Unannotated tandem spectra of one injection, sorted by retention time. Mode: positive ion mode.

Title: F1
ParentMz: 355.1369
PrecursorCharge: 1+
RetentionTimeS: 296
x: [355.1363, 308.8985, 248.2296, 61.9769]
RelativeIntensity: [1.00, 0.11, 0.05, 0.05]

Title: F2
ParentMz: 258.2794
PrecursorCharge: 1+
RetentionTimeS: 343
x: [258.2793, 253.8809, 197.8911, 215.9017, 213.8860, 180.8888, 195.8756, 241.8813, 223.8700, 55.9350, 198.8984, 235.8710, 84.9600, 72.9374, 177.8658, 224.8984, 62.0606, 90.9476, 136.9532, 220.8845, 57.0703, 138.0292, 228.9831, 105.9930, 143.1221, 149.9583, 142.1123]
RelativeIntensity: [1.00, 0.86, 0.84, 0.61, 0.42, 0.25, 0.24, 0.21, 0.13, 0.06, 0.05, 0.05, 0.05, 0.04, 0.04, 0.04, 0.04, 0.03, 0.03, 0.03, 0.03, 0.03, 0.02, 0.02, 0.02, 0.02, 0.02]

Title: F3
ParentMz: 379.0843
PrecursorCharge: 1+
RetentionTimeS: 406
x: [266.9590, 222.9697, 149.0235, 248.9482, 238.9639, 323.0221, 220.9535, 57.0704, 284.9692, 90.9477, 105.0338, 204.9597, 56.9953]
RelativeIntensity: [1.00, 0.32, 0.18, 0.18, 0.15, 0.09, 0.05, 0.05, 0.04, 0.03, 0.03, 0.02, 0.02]

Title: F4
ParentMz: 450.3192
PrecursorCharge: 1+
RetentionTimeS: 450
x: [450.3198, 360.3245, 358.3097, 363.5013, 171.7376, 67.2971, 85.5542, 152.2253, 67.3051, 66.7199, 53.4830]
RelativeIntensity: [1.00, 0.54, 0.04, 0.04, 0.03, 0.03, 0.03, 0.03, 0.03, 0.03, 0.02]

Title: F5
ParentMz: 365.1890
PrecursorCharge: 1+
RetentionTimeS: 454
x: [301.1459, 319.1574, 281.1206, 299.1315, 279.1038, 297.1117, 302.1478, 283.1367, 320.1594, 53.0750]
RelativeIntensity: [1.00, 0.80, 0.28, 0.18, 0.07, 0.07, 0.06, 0.06, 0.05, 0.03]

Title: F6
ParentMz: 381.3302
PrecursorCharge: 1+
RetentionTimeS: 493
x: [381.3300, 145.0427, 129.0482, 363.3192, 90.9767, 57.0704, 312.0276, 53.0172, 58.0779]
RelativeIntensity: [1.00, 0.18, 0.11, 0.04, 0.03, 0.03, 0.03, 0.02, 0.02]

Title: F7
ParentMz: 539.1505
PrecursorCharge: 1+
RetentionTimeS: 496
x: [475.1105, 329.1779, 493.1223, 419.1170, 474.1095, 457.0977, 476.1112, 328.1804, 89.0596, 309.1499, 226.8928, 307.1358, 311.1670, 343.9177, 51.9848]
RelativeIntensity: [1.00, 0.37, 0.30, 0.29, 0.15, 0.14, 0.10, 0.09, 0.09, 0.09, 0.08, 0.08, 0.08, 0.07, 0.05]

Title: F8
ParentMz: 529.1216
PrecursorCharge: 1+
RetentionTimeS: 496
x: [465.0803, 329.1781, 347.1896, 309.1519, 311.1672, 327.1612, 328.1794, 466.0826, 307.1361, 464.0847, 346.1940, 483.0927, 330.1821, 363.2106, 165.0343, 71.9735, 61.9185]
RelativeIntensity: [1.00, 0.94, 0.41, 0.35, 0.21, 0.19, 0.16, 0.15, 0.14, 0.08, 0.07, 0.05, 0.05, 0.04, 0.04, 0.04, 0.03]

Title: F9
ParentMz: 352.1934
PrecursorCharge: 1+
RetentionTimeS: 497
x: [329.1781, 347.1885, 309.1512, 307.1350, 327.1622, 311.1673, 330.1809, 328.1789, 325.1477, 348.1927, 263.0940, 305.1183, 72.9376, 90.9482, 81.0699, 310.1580, 95.0854, 179.0533, 352.1921, 299.1310, 243.0704, 346.1906, 271.1036]
RelativeIntensity: [1.00, 0.44, 0.30, 0.20, 0.20, 0.15, 0.14, 0.07, 0.07, 0.07, 0.03, 0.03, 0.03, 0.03, 0.03, 0.03, 0.02, 0.02, 0.02, 0.02, 0.02, 0.02, 0.02]

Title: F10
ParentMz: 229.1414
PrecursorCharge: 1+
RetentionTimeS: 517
x: [229.1416, 211.1264, 148.0873, 192.1171, 121.9440, 79.8886, 90.1170]
RelativeIntensity: [1.00, 0.16, 0.04, 0.02, 0.02, 0.02, 0.02]

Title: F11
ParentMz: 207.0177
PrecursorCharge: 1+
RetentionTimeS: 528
x: [115.9643, 133.9748, 184.0018, 165.9913, 116.9725, 156.9909, 165.1139]
RelativeIntensity: [1.00, 0.37, 0.11, 0.07, 0.05, 0.04, 0.02]

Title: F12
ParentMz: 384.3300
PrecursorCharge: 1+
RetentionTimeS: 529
x: [384.3300, 92.0528, 80.9481, 69.0704, 90.9767, 270.7899, 127.8934, 191.0231]
RelativeIntensity: [1.00, 0.13, 0.05, 0.03, 0.03, 0.03, 0.03, 0.02]

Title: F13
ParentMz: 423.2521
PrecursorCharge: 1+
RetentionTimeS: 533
x: [359.2103, 189.0062, 174.9899, 173.0112, 116.9720, 341.1997, 377.2203, 131.0006, 177.0060, 185.0111, 203.0214, 199.0266, 145.0165, 333.1323, 187.0269, 158.9950, 116.9848, 143.0006, 195.0684, 360.2106, 90.9769, 191.0218, 181.0526, 298.1369, 170.9949, 89.0602, 314.6991, 64.9779]
RelativeIntensity: [1.00, 0.98, 0.66, 0.59, 0.44, 0.44, 0.38, 0.35, 0.33, 0.33, 0.30, 0.28, 0.24, 0.14, 0.13, 0.13, 0.12, 0.12, 0.10, 0.10, 0.10, 0.09, 0.09, 0.09, 0.08, 0.07, 0.06, 0.06]

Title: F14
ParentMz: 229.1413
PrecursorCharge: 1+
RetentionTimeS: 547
x: [229.1415, 211.1268, 61.0376, 89.0147, 95.0854]
RelativeIntensity: [1.00, 0.15, 0.01, 0.01, 0.01]

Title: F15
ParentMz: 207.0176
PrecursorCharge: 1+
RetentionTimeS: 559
x: [115.9643, 133.9749, 184.0018, 116.9721, 165.9912, 165.1141, 156.9910, 148.0874, 113.9638, 124.0870]
RelativeIntensity: [1.00, 0.37, 0.11, 0.06, 0.06, 0.05, 0.04, 0.03, 0.02, 0.02]

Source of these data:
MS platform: Q Exactive
Study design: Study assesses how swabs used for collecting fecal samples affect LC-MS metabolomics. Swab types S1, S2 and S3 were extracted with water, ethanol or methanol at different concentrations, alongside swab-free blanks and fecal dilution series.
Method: C18 RP-UHPLC Q Exactive positive
Run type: blank
Title: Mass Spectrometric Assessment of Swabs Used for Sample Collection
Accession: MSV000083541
